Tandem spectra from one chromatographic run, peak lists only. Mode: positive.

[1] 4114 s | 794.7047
(95.0843, 9), (97.0999, 4), (109.0997, 7), (121.0993, 4), (135.1150, 4), (146.9796, 10), (184.0704, 100), (266.2519, 4), (493.4187, 6), (494.4209, 21), (495.4238, 20), (521.4476, 5), (522.4517, 11), (523.4551, 15), (549.4710, 5), (576.4965, 5), (577.5023, 7), (605.5300, 8), (735.5186, 5)

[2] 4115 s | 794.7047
(183.9953, 7), (493.4648, 31), (494.4938, 100), (495.4679, 94), (496.5302, 4), (521.5387, 21), (522.5068, 63), (523.4940, 74), (547.5477, 5), (548.5182, 25), (549.5115, 32), (550.5093, 6), (551.5426, 10), (575.5411, 6), (576.5568, 30), (577.5284, 50), (603.5321, 5), (604.5728, 24), (605.6299, 55), (735.5325, 22), (776.7856, 4), (777.7113, 63)

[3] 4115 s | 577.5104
(93.0687, 17), (95.0844, 100), (97.1000, 40), (107.0841, 16), (109.0998, 62), (111.1154, 15), (121.0995, 37), (123.1152, 27), (135.1149, 32), (137.1305, 9), (149.1304, 15), (151.1459, 5), (163.1459, 5), (165.1614, 4), (239.2334, 4), (247.2385, 6), (265.2489, 8), (577.5090, 11)

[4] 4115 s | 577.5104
(135.0604, 8), (137.1266, 5), (149.1868, 10), (151.1341, 5), (237.2721, 4), (239.1998, 39), (240.2573, 7), (247.2218, 23), (265.2275, 100), (266.3131, 13), (313.3139, 15), (321.2824, 24), (322.3854, 5), (503.5630, 11)

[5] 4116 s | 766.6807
(95.0843, 28), (97.0999, 10), (109.0997, 20), (111.1152, 6), (121.0994, 7), (123.1151, 10), (135.1147, 8), (137.1305, 9), (155.1407, 14), (183.1712, 6), (211.2024, 5), (239.2330, 12), (265.2485, 16), (439.3719, 5), (465.3863, 6), (467.4022, 100), (493.4176, 85), (495.4331, 35), (521.4481, 39), (549.4794, 36), (577.5099, 71), (605.5416, 6)

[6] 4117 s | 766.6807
(439.4608, 5), (465.5007, 6), (467.4875, 100), (493.4915, 66), (495.4994, 41), (521.5117, 34), (523.5212, 7), (549.5413, 37), (577.5853, 79), (605.6145, 10), (749.7128, 19)

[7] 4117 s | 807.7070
(370.1915, 45), (382.0381, 18), (435.3406, 40), (449.5145, 19), (495.4924, 58), (525.6166, 45), (527.7014, 21), (557.5645, 13), (581.6786, 72), (625.7935, 30), (680.5348, 16), (710.5405, 17), (748.5564, 83), (764.6473, 80), (779.3611, 43), (789.9480, 100)

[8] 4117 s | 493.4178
(93.0687, 11), (95.0843, 100), (97.0999, 29), (107.0840, 10), (109.0997, 45), (111.1153, 14), (121.0995, 34), (123.1151, 16), (127.1101, 4), (135.1149, 33), (137.1306, 22), (149.1303, 15), (151.1457, 5), (155.1408, 41), (163.1460, 7), (165.1615, 5), (183.1714, 9), (237.2175, 6), (247.2385, 10), (265.2487, 17), (493.4180, 91)

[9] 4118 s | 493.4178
(109.1326, 3), (123.1044, 2), (135.1223, 5), (137.0321, 3), (149.0468, 4), (155.0220, 18), (163.1320, 2), (183.1772, 6), (211.1443, 2), (237.2282, 11), (247.1755, 8), (257.3152, 2), (265.1907, 36), (285.1768, 2), (293.3117, 3), (321.3097, 5), (419.4871, 6), (493.4230, 100)

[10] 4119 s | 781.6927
(283.2616, 12), (385.7989, 15), (421.3100, 18), (451.3449, 45), (453.5032, 67), (462.3994, 15), (501.5229, 12), (515.4336, 12), (520.4230, 22), (525.5645, 11), (535.5609, 24), (553.5192, 12), (585.8132, 22), (597.8945, 13), (625.8470, 13), (637.6143, 73), (678.1418, 13), (684.0497, 17), (721.5492, 12), (722.6354, 31), (739.8638, 13), (763.8103, 100)

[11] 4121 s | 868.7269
(184.0677, 17), (265.1767, 12), (295.2459, 10), (311.3506, 10), (337.3585, 13), (542.4360, 10), (543.5261, 10), (560.5710, 12), (586.4489, 16), (598.7270, 10), (615.5405, 15), (626.7578, 12), (725.4781, 10), (742.7079, 13), (756.7490, 17), (770.7953, 10), (809.7731, 100), (811.0593, 23), (812.0544, 18), (828.1141, 16), (850.6793, 36), (851.7643, 53)

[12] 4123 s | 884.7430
(184.0215, 74), (397.2644, 21), (425.3264, 28), (440.5323, 45), (551.5707, 33), (599.6193, 36), (603.6903, 100), (604.9168, 21), (605.8132, 64), (620.8690, 20), (627.5527, 37), (629.6803, 38), (631.8124, 37), (657.4766, 23), (685.7046, 20), (753.6312, 23), (809.8683, 31), (825.6112, 31), (866.6466, 39), (867.6869, 99), (870.7781, 21), (876.1161, 39)

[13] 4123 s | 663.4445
(551.3349, 15), (607.3670, 100)

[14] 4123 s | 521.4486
(93.0687, 6), (95.0844, 56), (97.0999, 22), (107.0841, 6), (109.0998, 45), (111.0790, 3), (111.1154, 12), (121.0995, 25), (123.1152, 21), (135.1149, 22), (137.1305, 10), (139.1100, 3), (149.1303, 9), (163.1458, 4), (165.1613, 4), (183.1716, 11), (211.2025, 10), (219.2074, 6), (237.2181, 9), (247.2382, 4), (265.2491, 8), (521.4479, 100)

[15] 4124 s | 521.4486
(109.1426, 19), (111.0865, 6), (121.1122, 13), (123.1053, 19), (135.0417, 17), (137.0991, 12), (151.1587, 7), (165.1082, 10), (183.1591, 43), (209.1095, 20), (211.1571, 50), (219.1255, 33), (237.1762, 88), (239.2085, 14), (247.2061, 13), (257.2805, 15), (265.1912, 100), (283.2342, 13), (285.1891, 72), (293.2227, 20), (313.2213, 23), (321.2495, 35)

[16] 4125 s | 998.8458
(95.0842, 10), (101.0524, 7), (101.9978, 6), (111.1142, 9), (147.1436, 7), (184.0703, 100), (212.2558, 8), (265.2518, 10), (307.7822, 10), (313.2689, 95), (339.2822, 8), (388.0302, 15), (389.0229, 10), (390.0282, 16), (400.4462, 7), (537.5170, 17), (547.5978, 8), (605.5375, 10), (692.7774, 9), (746.4926, 16), (882.9796, 8)

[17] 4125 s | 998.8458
(313.2999, 22), (339.3568, 4), (427.3126, 19), (537.5267, 100), (555.4171, 47), (563.6314, 20), (581.6614, 10), (716.5819, 5), (938.8054, 8), (963.8105, 17), (979.9661, 7), (981.0352, 23), (981.9633, 5), (998.8455, 77)

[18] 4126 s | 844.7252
(184.1378, 50), (495.5643, 13), (514.6240, 49), (520.5303, 15), (551.6189, 15), (565.6226, 17), (573.7018, 27), (587.6772, 39), (593.4203, 100), (602.6808, 27), (603.5205, 39), (604.5516, 23), (616.6218, 55), (674.8746, 32), (691.5256, 20), (703.7059, 31), (720.7711, 35), (785.5991, 48), (809.0448, 28), (826.7218, 88), (827.8789, 14), (828.8079, 16)

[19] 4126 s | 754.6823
(95.0844, 34), (97.1000, 13), (109.0998, 31), (111.1153, 8), (123.1152, 20), (137.1305, 10), (183.1715, 5), (211.2024, 14), (239.2332, 8), (467.4025, 14), (481.4183, 67), (495.4334, 64), (509.4490, 100), (523.4642, 39), (537.4794, 33), (565.5107, 6)

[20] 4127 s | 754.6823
(467.3883, 6), (481.4559, 61), (495.4882, 54), (509.4421, 100), (523.5649, 44), (537.5352, 44), (565.6184, 8), (613.5739, 9), (695.5065, 31), (711.4962, 13), (735.7611, 39), (736.6892, 16), (737.4624, 6)

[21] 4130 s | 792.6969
(465.5012, 14), (491.5715, 9), (493.4803, 77), (495.5019, 100), (519.4866, 54), (521.5121, 67), (523.5825, 9), (547.5575, 64), (549.5825, 26), (575.5743, 81), (577.6008, 8), (603.6357, 32), (631.7091, 10), (775.7087, 29)

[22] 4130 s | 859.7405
(184.0704, 100), (185.0741, 23), (186.0748, 18)

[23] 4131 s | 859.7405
(183.9805, 38), (184.9620, 17), (474.4304, 4), (561.6376, 5), (574.5491, 6), (575.6415, 5), (603.6339, 4), (604.6266, 6), (675.7300, 6), (718.7987, 11), (719.7681, 100), (825.9132, 5), (842.8451, 15), (843.7383, 31)

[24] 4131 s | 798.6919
(184.0703, 100), (185.0738, 12), (740.5528, 5)

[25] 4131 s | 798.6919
(184.0464, 31), (453.5060, 26), (454.5341, 35), (515.5945, 23), (516.5046, 20), (517.5777, 21), (519.6592, 15), (542.6075, 24), (543.5844, 36), (544.5309, 20), (545.6112, 19), (547.4330, 61), (571.6169, 35), (573.6803, 11), (592.4844, 17), (598.6705, 29), (599.6038, 29), (601.6108, 12), (739.5479, 10), (740.6799, 100), (781.7056, 54), (782.8280, 51)

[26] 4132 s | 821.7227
(95.0844, 31), (96.0876, 16), (97.0998, 12), (109.0997, 24), (121.0995, 18), (123.1152, 15), (135.1149, 12), (146.9796, 12), (184.0705, 100), (185.0740, 15), (520.4351, 15), (521.4423, 28), (522.4469, 36), (523.4545, 36), (524.4575, 26), (548.4668, 16), (549.4715, 30), (550.4752, 21), (575.4875, 15), (576.4898, 18), (603.5146, 16), (604.5190, 20)

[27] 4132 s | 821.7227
(520.5114, 11), (521.5251, 28), (522.4803, 41), (523.4605, 22), (524.4898, 29), (547.4598, 11), (548.5222, 26), (549.5101, 33), (550.5249, 32), (552.5300, 7), (574.5281, 8), (575.5098, 25), (576.4867, 30), (577.5870, 9), (578.5177, 9), (602.5939, 8), (603.5968, 29), (604.6400, 29), (762.6522, 6), (786.7734, 11), (803.7599, 7), (804.7173, 100)

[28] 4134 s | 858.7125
(183.9921, 100), (184.9844, 25), (186.0553, 6), (717.7334, 15)

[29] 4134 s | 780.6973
(95.0843, 60), (97.0998, 26), (109.0993, 45), (121.0992, 16), (123.1150, 16), (137.1310, 18), (146.9800, 42), (149.1303, 16), (184.0700, 77), (185.0711, 14), (481.4177, 100), (493.4180, 21), (495.4258, 13), (507.4310, 51), (509.4494, 83), (521.4480, 62), (535.4647, 73), (549.4784, 55), (563.4949, 31), (577.5173, 17), (597.4728, 22), (656.6182, 18)

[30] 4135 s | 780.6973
(392.2841, 8), (420.3881, 5), (481.4192, 92), (493.4540, 20), (495.4984, 16), (507.5381, 46), (508.5794, 4), (509.5222, 100), (521.5924, 38), (523.6119, 12), (535.5595, 91), (537.5039, 11), (549.4876, 51), (563.5673, 51), (577.6075, 26), (591.7085, 10), (597.5127, 4), (634.8431, 5), (656.7584, 6), (721.7098, 7), (762.6331, 9), (763.7828, 24)

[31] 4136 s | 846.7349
(95.0843, 12), (109.0997, 8), (121.0995, 6), (123.1152, 5), (135.1149, 5), (184.0706, 100), (185.0743, 8), (546.4522, 5), (547.4613, 13), (548.4677, 19), (549.4713, 21), (573.4788, 5), (574.4827, 12), (575.4866, 16), (600.4977, 4), (601.5023, 8), (603.5183, 4)

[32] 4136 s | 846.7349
(184.0624, 8), (545.6368, 8), (546.4891, 9), (547.6378, 13), (548.5089, 21), (549.6017, 22), (551.6841, 7), (573.2687, 7), (574.4044, 14), (575.5797, 42), (576.5667, 7), (590.7072, 23), (591.5703, 17), (594.4187, 10), (600.6196, 17), (601.6006, 18), (603.6511, 13), (619.6384, 11), (661.8488, 8), (811.8756, 14), (828.8545, 9), (829.8534, 100)

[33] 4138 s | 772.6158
(183.9682, 100), (311.0146, 7), (431.7770, 6), (488.7274, 5), (490.4045, 6), (503.5222, 8), (506.5300, 5), (516.5500, 8), (571.6317, 7), (577.0193, 5), (578.7408, 5), (631.9735, 7), (660.5348, 5), (672.6803, 9), (674.7246, 4), (697.8167, 11), (713.6290, 29), (730.6361, 7), (737.9147, 5), (754.7734, 13), (755.8893, 6), (758.4276, 4)

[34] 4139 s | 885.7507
(184.0934, 33), (517.5768, 15), (557.5767, 14), (575.5475, 24), (576.6992, 30), (585.6030, 22), (588.6835, 19), (599.3444, 16), (601.5775, 86), (602.6147, 40), (604.5095, 88), (605.4540, 26), (613.5206, 20), (618.7498, 15), (629.5330, 17), (630.5737, 69), (631.3680, 35), (633.5134, 41), (733.6379, 16), (826.9097, 14), (859.3049, 17), (868.9396, 100)

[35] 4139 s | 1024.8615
(95.0845, 12), (97.0999, 7), (106.8667, 6), (144.0762, 6), (175.2266, 7), (184.0706, 100), (265.2508, 12), (296.8765, 7), (313.2699, 20), (328.9539, 13), (330.9574, 17), (339.2845, 40), (375.6739, 6), (388.0273, 61), (389.0284, 42), (390.0285, 43), (449.9482, 6), (504.3299, 8), (563.5239, 12), (566.6516, 6), (577.5140, 11), (873.0220, 6)

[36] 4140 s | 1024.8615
(339.2541, 42), (388.1452, 46), (389.0404, 13), (390.0373, 18), (427.3645, 12), (448.1219, 21), (504.3353, 25), (563.5167, 100), (577.6638, 26), (581.6748, 59), (686.5423, 26), (742.3590, 11), (964.5934, 28), (965.5503, 44), (966.3400, 21), (967.0033, 14), (982.9283, 12), (989.3328, 23), (990.2075, 23), (1006.0862, 64), (1007.1060, 65), (1008.0427, 18)

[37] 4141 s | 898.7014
(184.0569, 86), (464.5175, 23), (503.3798, 29), (562.5721, 29), (574.5343, 41), (587.7183, 23), (597.4678, 30), (601.7184, 38), (613.5908, 35), (614.6422, 42), (626.9028, 27), (630.6488, 44), (641.5950, 26), (643.6009, 38), (645.5347, 74), (657.1932, 23), (672.5730, 32), (812.9609, 26), (840.2458, 60), (869.0140, 34), (880.1138, 100), (880.8939, 65)

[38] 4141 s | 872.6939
(184.0954, 65), (549.6577, 8), (572.3923, 6), (574.4896, 13), (575.8306, 11), (576.6585, 6), (577.5403, 6), (578.6335, 5), (592.5161, 10), (599.5837, 11), (600.6471, 17), (601.6076, 24), (602.6628, 11), (616.6056, 11), (619.6108, 9), (645.6567, 5), (731.7926, 6), (813.6775, 10), (815.1857, 6), (837.7891, 8), (854.5494, 20), (855.7567, 100)

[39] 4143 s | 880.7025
(184.0412, 31), (697.7063, 6), (820.7858, 21), (821.7162, 100), (837.7178, 9)

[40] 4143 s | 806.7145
(95.0843, 14), (97.1000, 4), (109.0997, 10), (121.0994, 6), (123.1151, 6), (135.1148, 6), (184.0704, 100), (185.0740, 22), (186.0749, 9), (265.2483, 6), (507.4326, 32), (509.4488, 7), (521.4482, 22), (535.4641, 24), (547.4637, 8), (561.4783, 13), (575.4954, 6), (589.5098, 12), (603.5240, 5)

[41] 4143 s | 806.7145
(184.0326, 55), (185.1913, 20), (507.5887, 63), (509.4514, 100), (515.5843, 22), (521.6248, 85), (522.4257, 17), (524.3804, 31), (525.6119, 22), (533.5326, 20), (535.4829, 68), (561.5471, 41), (578.7532, 19), (589.7725, 34), (626.7190, 16), (660.8005, 16), (682.6832, 50), (708.6667, 35), (747.5682, 22), (788.6892, 89), (789.9099, 51), (790.9520, 20)

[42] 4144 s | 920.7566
(573.5565, 16), (575.6567, 4), (592.6578, 4), (599.5504, 48), (601.5872, 38), (603.6686, 6), (621.4694, 25), (623.6283, 29), (625.6147, 8), (647.6855, 8), (649.5283, 8), (737.7380, 16), (861.6885, 53), (862.7230, 4), (885.9137, 8), (902.7018, 9), (903.8398, 100)

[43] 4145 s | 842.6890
(184.1863, 77), (294.3564, 39), (359.4303, 40), (448.5213, 21), (482.5189, 21), (503.5678, 21), (504.6065, 41), (507.6072, 26), (529.2739, 20), (530.6802, 61), (558.6887, 43), (573.7029, 51), (578.7916, 38), (602.6415, 49), (657.7971, 28), (696.5449, 36), (783.5371, 30), (786.9619, 25), (824.3972, 64), (825.0459, 100), (825.8032, 19), (839.7430, 21)

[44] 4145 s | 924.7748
(95.0842, 8), (97.0999, 4), (109.0996, 17), (123.1152, 4), (155.1044, 5), (184.0703, 100), (306.0034, 5), (467.3654, 9), (493.3794, 6), (577.5101, 11)

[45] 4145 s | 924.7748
(467.4256, 86), (491.4724, 42), (493.4078, 27), (509.4050, 100), (577.6348, 43), (593.5232, 31), (619.7660, 19), (621.5297, 22), (623.6646, 22), (626.5793, 20), (643.5024, 18), (645.6514, 39), (669.6723, 22), (737.7067, 18), (747.7128, 29), (748.7664, 52), (765.7244, 17), (782.6689, 26), (839.4508, 18), (865.6257, 46), (906.7295, 38), (907.8197, 32)

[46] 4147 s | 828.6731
(184.0197, 100), (526.2666, 7), (544.6332, 6), (546.5349, 5), (555.5511, 4), (560.4197, 5), (572.5498, 11), (574.7435, 6), (575.4351, 6), (576.4843, 8), (588.4911, 10), (599.6801, 5), (699.6737, 4), (768.7458, 6), (769.8280, 9), (810.9539, 15)

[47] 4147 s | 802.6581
(184.0224, 100), (471.3446, 9), (524.4419, 5), (545.9309, 6), (546.5618, 18), (549.1996, 19), (560.5991, 12), (606.5991, 9), (608.7809, 8), (703.7897, 7), (718.5259, 6), (729.9515, 6), (746.6035, 12), (766.6455, 9), (783.8219, 9)

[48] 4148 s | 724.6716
(91.0530, 9), (95.0843, 19), (105.0685, 10), (107.0840, 8), (109.0998, 12), (119.0840, 17), (121.0993, 19), (129.0533, 18), (131.0832, 12), (133.0991, 12), (137.1310, 8), (149.1312, 8), (164.0060, 10), (191.1766, 17), (203.1754, 22), (266.2803, 17), (269.2226, 9), (361.2681, 100), (364.2545, 33), (425.3757, 13), (681.4664, 10), (706.7210, 26)

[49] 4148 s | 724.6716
(361.3134, 25), (364.2274, 90), (425.3893, 46), (439.4442, 16), (451.4143, 82), (453.4159, 22), (479.4704, 22), (535.5542, 20), (549.5435, 6), (563.5582, 51), (583.6019, 5), (666.5919, 9), (681.5353, 18), (682.6162, 10), (689.7126, 4), (705.8851, 23), (706.7490, 56), (707.6504, 100)

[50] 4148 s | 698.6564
(196.9557, 15), (311.3281, 19), (312.2947, 17), (401.2099, 11), (425.3403, 36), (439.4451, 12), (442.4233, 8), (552.6090, 16), (593.3162, 9), (600.6003, 10), (601.5392, 11), (622.2972, 8), (629.2981, 19), (639.7090, 16), (640.6364, 10), (641.3304, 9), (642.4320, 8), (656.5101, 11), (663.6625, 13), (680.0204, 11), (680.7408, 76), (681.5726, 100)

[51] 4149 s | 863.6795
(197.0332, 100), (261.1533, 8), (339.3086, 8), (535.5785, 13), (543.5058, 11), (603.5789, 10), (605.7531, 8), (611.6699, 8), (653.6130, 10), (665.6482, 8), (667.7715, 31), (679.6565, 27), (685.6561, 10), (713.6295, 11), (739.7291, 8), (753.6584, 17), (767.6539, 9), (781.6937, 17), (807.7211, 13), (831.8180, 40), (832.8418, 15), (845.7654, 11)

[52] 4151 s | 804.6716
(184.0303, 100), (429.7362, 8), (493.5057, 12), (495.4888, 6), (522.6335, 10), (523.6901, 11), (538.5636, 11), (547.5309, 12), (548.7650, 7), (549.4839, 17), (551.4232, 7), (564.6414, 7), (575.6259, 31), (591.3447, 8), (594.4982, 6), (602.4318, 6), (621.7560, 11), (633.5959, 7), (652.8375, 13), (786.2419, 20), (786.8615, 72), (802.8683, 6)

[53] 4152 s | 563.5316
(135.1172, 51), (151.1217, 23), (153.1862, 13), (197.1030, 21), (233.1726, 23), (239.1082, 28), (239.8293, 16), (243.2879, 22), (247.2136, 37), (251.2599, 82), (281.2271, 30), (289.2751, 50), (290.0254, 22), (295.3466, 16), (299.2968, 16), (307.3331, 100), (313.3203, 20), (321.3394, 25), (324.3426, 13), (325.3606, 14), (327.2987, 28), (465.3700, 26)

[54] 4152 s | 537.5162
(95.0843, 96), (97.1000, 44), (109.0996, 48), (111.1153, 12), (123.1152, 32), (137.1307, 21), (149.0427, 26), (196.9050, 5), (197.0784, 20), (239.2328, 7), (257.2438, 8), (281.0456, 16), (281.2908, 19), (282.0483, 20), (282.2746, 100), (284.9549, 15), (292.6908, 6), (297.2761, 15), (299.0562, 19), (300.0580, 21), (449.8866, 5), (537.5213, 24)

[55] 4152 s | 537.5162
(113.0988, 40), (123.0637, 100), (124.1077, 32), (126.0168, 38), (151.0303, 32), (197.0166, 81), (207.2650, 38), (211.0894, 82), (221.2205, 62), (238.9886, 72), (253.0439, 30), (263.1838, 58), (281.2220, 68), (286.2833, 28), (300.1320, 39), (314.2920, 47), (352.2446, 52), (356.0378, 24), (517.4330, 63), (519.4727, 83)

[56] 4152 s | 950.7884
(93.0686, 12), (95.0843, 42), (97.0998, 27), (107.0840, 13), (109.0996, 100), (111.1153, 10), (119.0839, 11), (121.0994, 28), (123.1150, 14), (125.0942, 12), (135.1148, 19), (137.0939, 10), (149.1299, 12), (154.1204, 18), (155.1042, 27), (184.0706, 12), (247.2380, 12), (265.2482, 30), (339.2839, 18), (381.2943, 16), (493.3808, 71), (603.5243, 41)

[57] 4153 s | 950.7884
(491.4953, 24), (492.4675, 26), (493.4572, 100), (509.4640, 57), (546.4133, 39), (548.4329, 22), (574.5759, 23), (603.5979, 36), (619.5903, 66), (621.6025, 49), (645.4171, 55), (646.6957, 39), (667.6518, 22), (693.5312, 29), (694.5922, 31), (763.3280, 24), (774.8058, 31), (791.5829, 37), (889.9636, 24), (890.7269, 38), (932.1198, 37), (932.9769, 29)

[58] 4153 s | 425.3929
(95.0844, 9), (97.0998, 6), (99.1157, 6), (109.0998, 18), (111.1160, 3), (123.1155, 4), (127.1100, 55), (145.1206, 11), (185.1503, 13), (268.9879, 2), (425.3940, 100)

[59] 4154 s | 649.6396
(93.0682, 3), (95.0843, 49), (97.0999, 36), (99.1155, 23), (109.0996, 34), (111.1153, 20), (113.1310, 17), (121.0995, 3), (123.1151, 22), (125.1303, 8), (127.1464, 12), (137.1306, 14), (139.1457, 3), (141.1612, 5), (151.1455, 6), (155.1772, 7), (169.1926, 4), (221.2231, 8), (239.2328, 44), (257.2429, 14), (297.2737, 30), (649.6376, 100)

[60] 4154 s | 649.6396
(151.1212, 21), (159.1396, 17), (195.1471, 36), (211.1605, 66), (213.1785, 17), (225.2431, 31), (239.3020, 100), (253.2265, 56), (265.1417, 20), (267.2824, 25), (281.2241, 50), (284.8480, 30), (293.3131, 34), (303.2964, 19), (321.2204, 47), (339.3401, 56), (349.3102, 19), (393.4066, 53), (445.7527, 23), (567.6046, 17), (631.5529, 56), (640.2648, 19)

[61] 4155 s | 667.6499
(95.0842, 30), (97.1010, 17), (109.0998, 29), (123.1156, 20), (135.1149, 27), (147.1151, 22), (149.1305, 22), (162.0666, 16), (163.1462, 17), (203.1759, 18), (210.0691, 15), (217.8237, 13), (234.8810, 13), (245.2166, 17), (283.2569, 22), (293.0054, 15), (311.2893, 100), (312.2932, 72)

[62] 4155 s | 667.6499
(175.2051, 38), (203.1987, 27), (217.2046, 31), (283.2502, 21), (311.3524, 54), (312.3653, 64), (367.3005, 24), (381.2012, 38), (383.4493, 23), (407.4704, 51), (447.3865, 30), (461.5233, 20), (475.4895, 32), (515.5106, 21), (517.5665, 41), (529.7274, 26), (543.5570, 49), (571.6982, 45), (585.6840, 55), (597.6661, 25), (611.7123, 63), (649.7744, 100)

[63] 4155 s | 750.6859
(184.0705, 100), (185.0740, 23), (186.0750, 11), (361.2700, 5), (387.2829, 10)

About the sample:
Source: Homo sapiens
MS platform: LTQ Orbitrap Velos
Study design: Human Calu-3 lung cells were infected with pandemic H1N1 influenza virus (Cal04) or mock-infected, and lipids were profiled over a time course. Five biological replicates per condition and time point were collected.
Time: 36 h
Material: cultured lung cells, lipid extract
Strain: Calu-3
Method: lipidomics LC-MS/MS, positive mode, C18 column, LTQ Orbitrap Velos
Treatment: pandemic H1N1 influenza virus (Cal04)
Extract: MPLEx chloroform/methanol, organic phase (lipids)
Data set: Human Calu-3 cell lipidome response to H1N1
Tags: omics, lipidomics, H7N9
Repository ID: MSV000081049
